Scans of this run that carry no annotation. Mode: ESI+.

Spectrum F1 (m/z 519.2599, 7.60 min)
184.8707 ... 68; 205.0683 ... 33; 235.0821 ... 31; 516.4377 ... 35; 517.2813 ... 62; 517.3708 ... 161; 519.2573 ... 1000

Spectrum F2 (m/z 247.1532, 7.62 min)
107.0350 ... 75; 124.0641 ... 1000; 148.0657 ... 268; 165.0943 ... 115

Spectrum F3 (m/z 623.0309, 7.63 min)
125.9689 ... 43; 167.9819 ... 50; 247.9213 ... 44; 274.9214 ... 48; 287.9345 ... 65; 289.9307 ... 108; 290.9150 ... 69; 291.9322 ... 50; 309.9409 ... 52; 329.9484 ... 58; 331.9452 ... 111; 333.9453 ... 43; 351.9513 ... 85; 393.9654 ... 209; 395.9595 ... 59; 413.9717 ... 119; 415.9689 ... 136; 416.9564 ... 48; 455.9812 ... 248; 457.9740 ... 75; 475.9933 ... 230; 477.9847 ... 370; 540.0043 ... 1000; 541.0068 ... 103; 558.0159 ... 340; 559.0143 ... 46; 621.4139 ... 51; 623.0311 ... 871

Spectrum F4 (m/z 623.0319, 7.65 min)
125.9698 ... 43; 287.9326 ... 50; 289.9280 ... 55; 290.9181 ... 45; 291.9272 ... 56; 311.9359 ... 44; 331.9477 ... 101; 351.9509 ... 70; 353.9468 ... 41; 391.9642 ... 41; 393.9628 ... 195; 395.9590 ... 49; 411.9752 ... 49; 413.9700 ... 132; 414.9651 ... 42; 415.9662 ... 152; 455.9826 ... 236; 457.9838 ... 41; 475.9899 ... 188; 477.9842 ... 459; 478.9818 ... 42; 540.0046 ... 1000; 541.0051 ... 94; 558.0154 ... 338; 559.0183 ... 54; 623.0310 ... 861

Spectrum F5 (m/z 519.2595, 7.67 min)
90.9513 ... 68; 104.9699 ... 59; 123.0177 ... 53; 158.9455 ... 35; 252.8630 ... 55; 343.2155 ... 31; 363.1703 ... 33; 516.3527 ... 41; 517.3050 ... 58; 517.3781 ... 143; 517.4655 ... 71; 519.2585 ... 1000

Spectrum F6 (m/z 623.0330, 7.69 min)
158.9435 ... 44; 184.8690 ... 45; 274.9191 ... 40; 287.9321 ... 62; 289.9308 ... 52; 290.9188 ... 63; 309.9402 ... 41; 329.9472 ... 61; 331.9446 ... 134; 351.9521 ... 101; 353.9483 ... 52; 373.9568 ... 48; 393.9646 ... 248; 413.9742 ... 133; 415.9693 ... 135; 455.9863 ... 142; 457.9850 ... 60; 475.9887 ... 261; 477.9858 ... 367; 540.0035 ... 1000; 541.0054 ... 118; 558.0153 ... 349; 559.0217 ... 41; 621.3887 ... 41; 623.0288 ... 786

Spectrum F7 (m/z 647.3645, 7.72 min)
90.9524 ... 20; 132.9672 ... 15; 158.9424 ... 17; 172.9621 ... 21; 195.0897 ... 13; 240.9527 ... 27; 291.1035 ... 19; 347.1651 ... 22; 441.2857 ... 31; 529.4638 ... 13; 644.3633 ... 14; 644.5705 ... 28; 645.5114 ... 28; 647.3662 ... 1000

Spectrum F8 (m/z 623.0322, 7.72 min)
125.9679 ... 42; 206.9538 ... 43; 287.9364 ... 41; 289.9322 ... 61; 290.9169 ... 58; 291.9304 ... 58; 311.9380 ... 74; 331.9454 ... 109; 349.9579 ... 47; 351.9535 ... 123; 354.9450 ... 50; 373.9550 ... 40; 393.9624 ... 251; 413.9718 ... 125; 415.9655 ... 189; 455.9844 ... 228; 475.9894 ... 197; 477.9865 ... 328; 478.9854 ... 57; 540.0042 ... 1000; 541.0069 ... 107; 558.0169 ... 319; 621.4155 ... 42; 623.0325 ... 800

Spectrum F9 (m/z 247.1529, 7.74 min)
83.0329 ... 67; 107.0364 ... 108; 124.0639 ... 1000; 125.0680 ... 108; 148.0667 ... 291; 165.0941 ... 93

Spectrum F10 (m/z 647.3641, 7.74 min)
158.9449 ... 15; 184.8745 ... 8; 200.9361 ... 18; 226.9338 ... 17; 230.9278 ... 8; 251.1109 ... 13; 252.8585 ... 10; 291.1048 ... 9; 347.1655 ... 12; 403.2232 ... 11; 441.2845 ... 25; 520.2654 ... 12; 587.3803 ... 8; 644.5486 ... 16; 645.3348 ... 10; 645.5012 ... 13; 647.3635 ... 1000

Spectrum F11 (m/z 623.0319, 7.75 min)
90.9507 ... 43; 274.9229 ... 63; 287.9346 ... 47; 289.9333 ... 68; 291.9291 ... 62; 329.9447 ... 42; 331.9461 ... 162; 333.9417 ... 57; 351.9517 ... 79; 353.9490 ... 76; 373.9561 ... 41; 393.9646 ... 217; 413.9729 ... 84; 415.9670 ... 145; 455.9834 ... 244; 457.9822 ... 69; 475.9898 ... 227; 477.9850 ... 401; 478.9810 ... 41; 540.0033 ... 1000; 541.0058 ... 96; 558.0144 ... 293; 623.0316 ... 813

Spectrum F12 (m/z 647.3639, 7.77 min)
158.9426 ... 35; 181.0618 ... 10; 226.9352 ... 18; 240.9507 ... 9; 252.8641 ... 10; 291.1001 ... 16; 347.1697 ... 15; 385.2168 ... 11; 441.2941 ... 26; 608.4204 ... 11; 644.5308 ... 17; 644.6141 ... 10; 645.3432 ... 13; 645.4339 ... 11; 645.4946 ... 17; 645.5627 ... 18; 647.3642 ... 1000

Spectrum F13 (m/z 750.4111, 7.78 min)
693.3492 ... 43; 709.3814 ... 1000; 710.3853 ... 505; 711.3823 ... 476; 712.3853 ... 219; 713.3901 ... 47

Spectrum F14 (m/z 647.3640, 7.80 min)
90.9499 ... 33; 102.1035 ... 19; 147.0948 ... 32; 200.9359 ... 20; 226.9419 ... 20; 347.1712 ... 85; 441.2861 ... 40; 608.4152 ... 78; 609.4270 ... 47; 645.3638 ... 42; 645.5008 ... 44; 645.5495 ... 21; 647.3643 ... 1000

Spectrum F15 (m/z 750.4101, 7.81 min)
709.3827 ... 1000; 710.3859 ... 458; 711.3812 ... 555; 712.3852 ... 185

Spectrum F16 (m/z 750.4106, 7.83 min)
709.3828 ... 1000; 710.3839 ... 508; 711.3801 ... 523; 712.3841 ... 205

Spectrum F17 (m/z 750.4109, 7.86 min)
709.3820 ... 1000; 710.3848 ... 494; 711.3821 ... 581; 712.3830 ... 270

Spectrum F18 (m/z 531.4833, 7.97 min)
90.9498 ... 59; 104.9682 ... 34; 132.9647 ... 32; 158.9438 ... 85; 176.0474 ... 28; 184.8691 ... 33; 216.9087 ... 29; 226.9341 ... 71; 323.1537 ... 28; 327.1725 ... 27; 473.3899 ... 38; 529.2541 ... 30; 529.2920 ... 38; 529.3712 ... 36; 529.4631 ... 91; 531.4849 ... 1000

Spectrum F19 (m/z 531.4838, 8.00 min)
90.9503 ... 90; 158.9438 ... 40; 172.9582 ... 26; 181.0672 ... 29; 184.8729 ... 29; 529.3038 ... 30; 529.3594 ... 34; 529.4228 ... 61; 531.4845 ... 1000

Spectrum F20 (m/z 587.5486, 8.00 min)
90.9504 ... 25; 123.0177 ... 30; 158.9452 ... 39; 175.0159 ... 24; 209.9269 ... 30; 437.1894 ... 19; 519.2597 ... 290; 520.2634 ... 74; 585.2911 ... 27; 585.3453 ... 21; 585.4512 ... 147; 585.5223 ... 46; 587.5473 ... 1000

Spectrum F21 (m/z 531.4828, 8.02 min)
90.9517 ... 89; 158.9435 ... 83; 175.0180 ... 36; 212.9990 ... 33; 226.9394 ... 53; 247.0772 ... 33; 529.3141 ... 34; 529.4091 ... 54; 529.4559 ... 49; 531.4822 ... 1000

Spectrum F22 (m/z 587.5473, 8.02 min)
90.9516 ... 40; 132.9650 ... 39; 158.9420 ... 42; 231.0441 ... 30; 239.0743 ... 29; 385.1620 ... 20; 497.2784 ... 33; 519.2586 ... 216; 520.2576 ... 114; 521.2608 ... 45; 584.2877 ... 33; 585.4472 ... 203; 587.5464 ... 1000

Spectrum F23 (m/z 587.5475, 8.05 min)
104.9670 ... 22; 123.0201 ... 23; 158.9443 ... 50; 172.9628 ... 30; 181.0665 ... 25; 197.0625 ... 28; 200.9344 ... 30; 209.0635 ... 22; 485.3492 ... 34; 497.2721 ... 23; 519.2565 ... 239; 520.2622 ... 87; 585.2985 ... 26; 585.4451 ... 221; 585.5219 ... 65; 587.5463 ... 1000

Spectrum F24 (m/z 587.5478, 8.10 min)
123.0181 ... 33; 158.9450 ... 21; 177.0305 ... 22; 209.0625 ... 24; 309.1534 ... 23; 343.2088 ... 22; 437.1963 ... 21; 438.1883 ... 23; 519.2576 ... 346; 520.2615 ... 101; 521.2673 ... 31; 529.3881 ... 31; 584.3483 ... 29; 585.3688 ... 25; 585.4449 ... 243; 587.5467 ... 1000

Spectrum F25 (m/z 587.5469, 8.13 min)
90.9517 ... 31; 158.9448 ... 61; 172.9591 ... 34; 176.9939 ... 23; 183.0472 ... 23; 184.8684 ... 24; 195.0803 ... 28; 226.9397 ... 27; 237.0888 ... 24; 301.1619 ... 23; 497.2726 ... 30; 519.2590 ... 256; 520.2654 ... 68; 521.2691 ... 26; 530.3892 ... 25; 584.5053 ... 29; 585.4483 ... 483; 585.5233 ... 91; 587.5478 ... 1000

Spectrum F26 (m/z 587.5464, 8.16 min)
90.9475 ... 27; 123.0187 ... 26; 137.0337 ... 27; 176.9973 ... 35; 211.0770 ... 33; 226.9324 ... 25; 227.1875 ... 26; 497.2777 ... 46; 519.2586 ... 301; 520.2587 ... 100; 521.2700 ... 28; 585.2843 ... 36; 585.3244 ... 33; 585.4500 ... 570; 585.5212 ... 52; 587.5466 ... 1000

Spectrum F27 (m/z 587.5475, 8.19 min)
90.9495 ... 32; 158.9435 ... 45; 172.9618 ... 32; 200.9365 ... 43; 223.0782 ... 27; 309.1166 ... 25; 313.1115 ... 27; 519.2562 ... 269; 520.2625 ... 113; 584.2828 ... 29; 585.3900 ... 26; 585.4492 ... 584; 585.5170 ... 52; 587.5487 ... 1000

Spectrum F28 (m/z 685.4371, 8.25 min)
685.4368 ... 1000

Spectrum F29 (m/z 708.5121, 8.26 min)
90.9514 ... 46; 158.9414 ... 58; 226.9343 ... 52; 240.9494 ... 45; 439.2035 ... 154; 440.2088 ... 49; 495.2634 ... 1000; 496.2679 ... 242; 497.2706 ... 55; 551.3293 ... 950; 552.3298 ... 323; 553.3398 ... 62; 607.3903 ... 815; 608.3961 ... 399; 609.3951 ... 46; 663.4524 ... 582; 664.4594 ... 272; 665.4576 ... 48; 705.3845 ... 54; 705.4394 ... 65; 705.5243 ... 49

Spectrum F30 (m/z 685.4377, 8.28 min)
685.4373 ... 1000

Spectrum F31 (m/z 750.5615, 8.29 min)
88.0853 ... 1000; 89.0899 ... 53; 226.9378 ... 77; 685.4363 ... 757; 686.4418 ... 211; 687.4399 ... 51

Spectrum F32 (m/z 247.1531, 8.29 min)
107.0372 ... 125; 124.0637 ... 1000; 148.0658 ... 206; 165.0942 ... 172

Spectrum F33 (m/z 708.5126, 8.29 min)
226.9360 ... 65; 439.1971 ... 181; 495.2624 ... 872; 496.2689 ... 271; 497.2678 ... 59; 551.3272 ... 1000; 552.3305 ... 410; 553.3363 ... 70; 607.3907 ... 813; 608.3933 ... 467; 663.4549 ... 568; 664.4586 ... 301; 665.4622 ... 80

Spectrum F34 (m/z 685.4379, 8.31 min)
685.4374 ... 1000

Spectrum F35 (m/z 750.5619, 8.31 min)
88.0854 ... 907; 89.0878 ... 40; 685.4365 ... 1000; 686.4424 ... 304; 687.4409 ... 59

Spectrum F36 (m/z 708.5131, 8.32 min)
383.1339 ... 56; 439.1977 ... 165; 440.1991 ... 75; 495.2627 ... 1000; 496.2664 ... 312; 497.2723 ... 67; 551.3260 ... 920; 552.3302 ... 463; 553.3378 ... 77; 607.3890 ... 814; 608.3943 ... 474; 609.4002 ... 79; 663.4547 ... 595; 664.4551 ... 336; 665.4582 ... 69

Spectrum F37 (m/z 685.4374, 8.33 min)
685.4376 ... 1000

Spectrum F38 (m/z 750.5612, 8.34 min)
88.0854 ... 825; 226.9357 ... 42; 685.4368 ... 1000; 686.4412 ... 254; 687.4442 ... 49

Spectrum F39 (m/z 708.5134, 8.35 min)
439.1985 ... 150; 495.2621 ... 881; 496.2642 ... 308; 497.2686 ... 71; 551.3281 ... 1000; 552.3315 ... 338; 553.3314 ... 73; 607.3912 ... 711; 608.3936 ... 285; 609.3976 ... 72; 663.4547 ... 471; 664.4557 ... 302; 665.4606 ... 52

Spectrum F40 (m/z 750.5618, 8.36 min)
88.0854 ... 1000; 685.4372 ... 893; 686.4418 ... 278; 687.4406 ... 48

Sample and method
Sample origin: Staphylococcus sp.
Acquired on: impact HD
Study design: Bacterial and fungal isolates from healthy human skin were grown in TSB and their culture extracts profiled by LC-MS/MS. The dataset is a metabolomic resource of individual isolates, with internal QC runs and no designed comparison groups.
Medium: TSB
Material: culture extract of skin isolate
Extract: SPE HLB, 100% MeOH elution
Setting: human skin isolate
Data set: Human Skin Microbiome Isolates
Keywords: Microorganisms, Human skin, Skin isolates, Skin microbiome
